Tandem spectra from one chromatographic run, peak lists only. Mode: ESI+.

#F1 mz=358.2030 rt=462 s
strong (>30%): 358.203 276.214 276.204 257.159 220.095 213.079 200.147 185.080 182.090 129.021
medium (5-30%): 341.333 341.274 341.203 317.171 317.132 283.182 283.124 277.142 273.240 271.126 267.127 259.142 256.066 247.963 238.121 231.891 217.167 194.115 183.117 173.058 166.137 163.154 161.132 143.994 109.068 95.052

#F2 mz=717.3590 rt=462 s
strong (>30%): 683.773 675.904 671.245 655.215 643.323 635.994 591.963 586.947 565.143 557.909 527.049 481.951 453.078 432.123 377.368 349.208 329.138 319.198 102.964

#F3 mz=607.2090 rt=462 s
strong (>30%): 329.139
medium (5-30%): 389.221 330.142 329.118
weak (<5%): 590.369 568.328 562.029 557.365 541.323 539.266 504.303 501.254 479.980 458.938 413.162 388.201 371.138 366.157 362.026 349.822 349.128 348.108 339.145 329.394 301.072 282.207 266.072 237.102 213.082 195.103 179.098 100.047

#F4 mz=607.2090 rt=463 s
strong (>30%): 330.142 329.137
medium (5-30%): 490.326 437.308 391.100 329.154 89.060
weak (<5%): 590.945 578.789 567.194 566.216 549.295 513.143 475.236 456.929 427.933 422.793 401.097 399.215 367.174 365.149 364.119 337.275 328.106 313.074 307.259 301.067 281.090 268.772 267.165 265.116 260.090 259.118 258.154 149.060 145.076

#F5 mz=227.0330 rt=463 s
strong (>30%): 124.022
medium (5-30%): 194.083 149.018 118.053 109.013 92.050 80.051
weak (<5%): 199.045 195.096 186.092 150.023 125.020 93.055 91.050

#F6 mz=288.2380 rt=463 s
strong (>30%): 288.236 270.193 260.142 258.220 244.183 243.118 243.057 231.192 230.104 219.156 218.178 206.892 204.184 203.169 203.137 202.146 200.205 200.145 194.116 189.154 183.009 175.135 174.132 154.093 149.128 124.080 105.069
medium (5-30%): 273.151 231.994 217.159 210.129 162.125 159.111 148.113 148.074 119.082

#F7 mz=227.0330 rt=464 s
strong (>30%): 124.022
medium (5-30%): 194.088 150.028 149.019 125.025 118.051 92.049
weak (<5%): 194.079 150.018 118.064 109.017 109.011 108.005 105.046 104.051 97.012 93.058 93.052 80.051

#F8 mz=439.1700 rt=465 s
strong (>30%): 417.217 399.218 399.187 399.109 383.160 358.280 358.047 357.089 343.180 336.285 327.101 276.821 245.089 242.242 242.120 222.072 212.836 199.009 166.953
medium (5-30%): 437.224 399.152 375.104 340.887 310.801 227.016 210.147

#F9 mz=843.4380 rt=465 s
strong (>30%): 843.440
medium (5-30%): 802.191 780.443 519.208
weak (<5%): 764.446 640.465 549.079 530.741 486.185 472.298 445.693 414.064 378.164 196.172

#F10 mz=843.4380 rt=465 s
strong (>30%): 843.443
medium (5-30%): 690.663 612.214 513.754 331.132
weak (<5%): 829.371 802.981 802.133 756.876 751.358 718.847 713.901 711.864 702.060 681.259 526.321 429.172 363.125 347.080 339.185 264.137 263.161

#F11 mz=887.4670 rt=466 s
strong (>30%): 887.480
medium (5-30%): 878.818 860.838 849.732 824.238 806.909 787.465 786.903 783.006 685.251 673.693 605.714 531.327 471.991 461.281 409.135 308.134
weak (<5%): 837.693 807.122 772.874 728.263 570.997 560.302 375.120 253.064

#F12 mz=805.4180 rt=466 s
strong (>30%): 805.418
weak (<5%): 790.173 738.340 729.984 723.811 720.126 714.138 711.870 689.353 624.763 549.277 527.625 502.775 405.168 281.134 275.202 175.089 99.088

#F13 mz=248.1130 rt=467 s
strong (>30%): 232.112 220.125 220.112 207.103 206.098 175.058 106.039 105.073 77.039
medium (5-30%): 246.133 234.255 233.122 221.116 208.111 207.114 206.185 205.081 203.158 190.066 189.077 178.080 163.134 150.091 150.028 149.116 149.096 147.120 147.112 145.091 141.057 140.049 137.094 125.090 124.085 115.058 68.051

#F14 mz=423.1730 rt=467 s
strong (>30%): 423.171 418.348 406.264 394.166 387.233 387.207 387.185 382.203 382.169 369.160 363.269 345.200 341.235 341.129 297.035 284.089 276.934 264.037 257.131 256.030 223.127 221.146 207.075 203.135 189.029 167.111 162.092 117.070 112.037

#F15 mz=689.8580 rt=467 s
strong (>30%): 680.858 673.236 672.888 672.258 650.340 649.322 649.033 609.016 607.974 558.229 555.026 550.317 545.306 485.151 482.111 481.995 443.867 409.398 407.155 393.485 387.162 385.198 364.187 357.111 263.093 253.094 251.141 205.111 179.070 177.127 133.080 101.068 101.051

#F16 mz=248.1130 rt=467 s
strong (>30%): 234.112 232.115 220.123 220.109 207.109 206.095 193.101 191.174 190.171 185.137 177.151 164.145 161.059 156.086 155.084 149.092 147.122 144.084 134.098 133.068 131.052 129.067 128.065 124.092 122.964 120.089 114.026 106.075 105.032 105.027 104.010 99.068 82.006
medium (5-30%): 165.092 154.079 124.998

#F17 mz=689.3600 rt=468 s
strong (>30%): 660.854 660.358 647.802 630.234 617.536 612.706 607.392 598.367 587.178 569.263 546.260 529.235 529.060 505.211 449.247 311.071 101.060
medium (5-30%): 663.383 650.018 628.413 614.346 509.262 502.990 492.980 444.931 427.025 377.066 359.164 352.160 348.691 329.191 325.164 306.169 287.152 252.907 244.112

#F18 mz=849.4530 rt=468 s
strong (>30%): 849.446
weak (<5%): 831.570 813.239 811.023 809.116 795.377 778.857 768.775 767.065 735.421 734.381 718.683 713.395 677.283 663.975 569.095 488.279 483.201 458.218 449.283 447.095 345.004 145.031 118.082

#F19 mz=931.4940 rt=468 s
strong (>30%): 931.484
medium (5-30%): 900.913 891.348 887.443 887.312 886.291 873.040 847.054 843.942 833.630 832.995 827.666 822.734 768.326 755.013 645.338 640.205 502.482
weak (<5%): 872.903 860.380 733.527 711.277 689.701 624.317 436.048 422.312 229.096

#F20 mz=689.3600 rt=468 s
strong (>30%): 675.037
medium (5-30%): 678.363 675.389 672.310 664.973 660.364 657.896 649.182 649.035 647.147 643.936 643.343 635.327 631.135 602.185 575.050 569.797 567.980 554.980 553.574 539.096 535.032 527.985 505.769 495.261 433.311 329.138 304.128 291.172 91.054

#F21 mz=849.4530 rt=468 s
strong (>30%): 849.455
weak (<5%): 834.302 832.985 823.492 816.880 806.159 804.272 768.370 724.403 722.124 718.796 703.406 689.349 688.300 687.980 681.366 638.841 632.215 561.277 561.217 514.805 352.140 349.192 334.788 275.152 159.119

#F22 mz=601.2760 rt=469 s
strong (>30%): 561.261 329.137
medium (5-30%): 560.321 542.994 519.260 453.127 407.143 372.147 330.148 330.133 329.106 323.122 296.140 295.170 295.135 291.077 289.116 288.063 237.112 174.029
weak (<5%): 601.274 593.325 582.238 579.255 561.306 558.370 531.267 497.747 454.123 449.070 419.177 347.126 311.093 305.165 285.124 252.195

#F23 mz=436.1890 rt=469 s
strong (>30%): 419.176 418.300 418.233 401.191 399.279 396.132 395.255 388.105 375.671 348.210 314.075 313.087 305.118 300.082 298.148 266.142 261.132 249.183 235.989 235.197 233.149 225.183 223.058 218.080 217.115 198.008 195.048 193.079 161.098 157.039 150.001 127.075 119.086 117.964 92.063

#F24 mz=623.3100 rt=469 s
strong (>30%): 623.309 583.354 583.305 406.132 296.143 115.146
medium (5-30%): 614.344 584.265 583.253 582.269 567.279 567.257 561.266 541.317 541.282 541.182 537.288 531.795 508.215 482.254 405.311 373.082 351.157 334.158 325.168 311.118 305.223 305.192 305.155 284.226 263.168 261.230 227.095 208.161 207.063 181.064

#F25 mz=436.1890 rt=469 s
strong (>30%): 417.670 416.665 388.693 367.095 362.270 355.103 345.280 333.178 333.107 323.120 318.215 315.132 309.111 307.215 295.841 295.113 286.106 273.138 267.077 240.015 238.160 222.935 219.039 203.127 195.142 190.084 189.027 177.018 175.151 164.093 153.053 148.128 109.976 107.053 99.045 76.079

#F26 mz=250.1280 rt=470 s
strong (>30%): 221.122 208.116 208.107
medium (5-30%): 235.136 234.133 222.127 221.129 220.113 218.105 209.129 209.116 206.099 205.161 204.176 204.091 195.114 194.107 193.095 189.074 166.042 165.050 163.058 162.057 161.047 149.040 130.055 128.068 123.081 121.096 120.083 119.056 109.025 107.087 106.074 79.057 71.049

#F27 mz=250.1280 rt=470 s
strong (>30%): 235.136 221.125 221.116 208.115
medium (5-30%): 248.156 236.140 235.149 233.116 233.087 222.128 205.102 177.066 176.072 163.059 163.053 162.047 157.101 143.080 135.126 129.067 127.009 117.072 107.086 95.059 79.058
weak (<5%): 209.119 208.032 204.174 189.056 177.095 151.011 147.019 142.078 133.106 123.100 93.054

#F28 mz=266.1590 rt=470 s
strong (>30%): 239.151 208.118 190.099 183.083 176.151 175.119 173.118 169.085 163.041 161.140 149.104 142.989 141.097 139.069 138.056 137.017 129.068
medium (5-30%): 251.174 251.154 251.133 248.173 225.141 211.130 205.153 193.100 165.079 162.101 159.122 159.077 123.120 123.071 123.015 83.089 83.079 81.072 77.037

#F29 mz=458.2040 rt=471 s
strong (>30%): 289.115
medium (5-30%): 454.346 438.354 417.162 415.227 414.244 384.196 383.188 374.225 352.138 335.106 333.134 331.151 326.112 321.063 314.136 290.127 290.117 279.141 273.101 259.121 202.096 194.165 178.085
weak (<5%): 418.227 418.149 415.205 407.050 405.173 311.219 296.079 168.931 155.050 143.085 138.101 110.036

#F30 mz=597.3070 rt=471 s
strong (>30%): 597.312
medium (5-30%): 580.765 579.871 557.279 556.976 539.283 538.156 513.240 511.302 510.285 485.196 458.812 454.119 453.080 410.223 409.217 399.195 389.145 367.177 358.969 347.154 333.143 326.670 320.217 316.088 307.154 304.140 295.130 290.115 289.071 271.081 227.131 175.111 140.070 99.047 97.064

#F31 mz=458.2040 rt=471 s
strong (>30%): 289.119
medium (5-30%): 418.169 415.206 414.109 412.879 405.274 401.176 396.294 389.063 388.200 385.237 383.183 377.966 377.178 358.204 353.214 347.151 335.853 333.128 325.115 316.120 314.103 299.709 289.081 288.857 259.074 240.849 233.155 228.893 217.162 215.064 210.089 203.082 185.051 117.089

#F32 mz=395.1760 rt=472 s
strong (>30%): 273.138 273.128
medium (5-30%): 317.181 308.086 295.129 273.159
weak (<5%): 355.187 355.118 346.690 313.659 308.157 291.134 281.136 267.132 245.088 243.141 233.033 228.086 225.071 223.158 217.096 214.085 206.963 201.136 199.055 179.066 173.127 166.065 163.110 157.101 143.085 138.061 123.077 112.083 93.066 74.943

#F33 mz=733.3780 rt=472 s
strong (>30%): 724.422 716.411 711.121 708.238 704.890 653.079 652.928 632.939 609.294 609.265 607.368 598.799 597.110 591.354 580.497 577.897 567.264 567.070 554.120 550.916 486.315 484.104 443.158 365.116 327.084 315.182 314.104 295.139 260.131 252.113 203.025 152.057

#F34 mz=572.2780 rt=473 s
strong (>30%): 531.312 294.223 294.211
medium (5-30%): 543.792 543.282 531.338 531.079 501.253 491.136 450.737 447.261 437.217 431.056 413.138 409.141 365.193 360.863 355.017 334.157 333.101 328.128 318.181 311.953 306.019 301.122 301.075 295.129 287.132 282.158 269.051 267.972 153.084 149.015 133.093 101.060 72.080

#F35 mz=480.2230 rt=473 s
strong (>30%): 462.369 438.342 408.303 378.221 369.210 367.307 357.835 352.230 336.060 322.741 310.198 258.045 247.185 211.098
medium (5-30%): 470.743 452.208 440.244 376.164 287.234 197.133

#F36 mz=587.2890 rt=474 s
strong (>30%): 558.287 543.237 527.813 502.691 447.005 400.078 387.146 337.152 297.047 296.135 294.200 243.144 239.144 211.105 207.052 200.202 176.106 145.100 64.978
medium (5-30%): 569.187 544.266 504.965 473.303 395.119 339.145 306.084 225.116 133.086

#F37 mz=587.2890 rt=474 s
strong (>30%): 587.281 578.307 569.271 559.286 551.308 545.368 544.224 542.246 513.184 509.320 509.151 498.301 470.233 453.293 441.154 440.994 417.008 389.006 366.296 327.075 317.104 312.140 309.292 296.128 286.956 284.157 255.987 239.979 239.935 208.069 207.066 200.998 187.105 149.028 107.016 81.062

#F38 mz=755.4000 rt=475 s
strong (>30%): 755.406
medium (5-30%): 739.430 739.389 714.875 710.088 705.351 697.337 696.833 667.861 664.105 639.358 610.082 575.684 501.254 501.014 481.185 457.250 437.149 345.162 319.221 235.064 229.162 175.099

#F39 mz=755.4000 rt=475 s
strong (>30%): 755.402
medium (5-30%): 746.433 696.363 695.389 675.423 663.287 638.322 633.278 610.844 602.301 562.620 530.996 439.195 381.185 108.854
weak (<5%): 746.765 711.389 628.850 625.927 619.219 535.819 450.220 328.145

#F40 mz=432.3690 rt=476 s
strong (>30%): 432.374 415.215 398.153 393.259 393.181 392.191 389.182 377.229 371.263 358.200 350.316 350.301 333.289 316.928 291.181 268.100 262.027 261.828 249.183 245.057 242.074 237.124 235.184 206.123 205.977 172.998 160.014 144.008 140.010 131.090 107.094

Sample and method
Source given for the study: cover crops
Preparation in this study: Root exudates analyzed by UPLC coupled to Xevo G2-XS Q-TOF mass spectrometer in fast DDA mode.
Material: root exudate
Data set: CoverCrop RootExudates LCMS/MS DDA
Keywords: cover crops
Accession: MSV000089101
